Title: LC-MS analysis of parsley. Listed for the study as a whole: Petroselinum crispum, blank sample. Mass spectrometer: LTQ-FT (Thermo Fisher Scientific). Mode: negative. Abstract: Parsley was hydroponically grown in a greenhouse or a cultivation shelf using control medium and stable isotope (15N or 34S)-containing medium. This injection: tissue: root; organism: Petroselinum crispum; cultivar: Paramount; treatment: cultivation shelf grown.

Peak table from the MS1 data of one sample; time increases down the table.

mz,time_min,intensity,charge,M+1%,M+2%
561.1825,44.82,1.5e5,1,24,4
693.1302,44.88,2.4e5,1,27,6
433.1716,44.88,1.9e5,1,17,-
387.1661,44.88,1.1e5,1,17,-
409.1174,44.88,1.1e5,1,15,5
863.3196,44.88,1.0e5,1,39,9
1137.3555,44.96,2.3e5,1,47,19
617.1726,44.96,1.4e5,1,28,-
411.0935,44.99,1.3e5,1,17,-
705.1873,45.06,9.0e6,1,30,7
1411.3897,45.06,3.4e5,1,73,29
413.1455,45.06,2.3e5,1,17,-
1117.2923,45.06,2.2e5,1,43,18
659.1837,45.06,9.0e4,1,29,-
617.2091,45.06,8.9e4,1,29,6
1175.3345,45.10,2.6e5,1,55,21
575.1410,45.10,7.9e4,1,27,-
469.1352,45.14,4.6e5,1,17,-
811.1941,45.21,2.8e5,1,35,8
509.2242,45.21,1.9e5,1,23,-
579.2084,45.31,5.3e5,1,24,3
1143.3587,45.34,8.8e4,1,74,16
853.2487,45.38,7.7e4,2,59,-
1409.3649,45.42,3.8e5,2,140,-
868.7187,45.42,2.5e5,2,61,-
1128.2917,45.45,1.9e6,-,-,-
843.1053,45.45,9.5e4,-,-,-
1169.3335,45.49,1.1e5,1,67,26
962.2572,45.49,8.4e4,-,-,-
964.8358,45.49,8.1e4,-,-,-
1173.2901,45.52,1.8e6,1,54,19
626.1355,45.52,9.6e5,1,24,5
692.1826,45.52,2.8e5,1,33,7
599.1176,45.52,1.5e5,1,24,31
1163.2619,45.56,1.0e5,1,59,-
562.9552,45.56,7.6e4,-,-,-
1127.2877,45.59,3.1e6,-,-,-
1129.2959,45.59,4.9e5,-,-,-
868.2170,45.63,3.3e5,-,-,-
697.1619,45.63,1.6e5,1,33,11
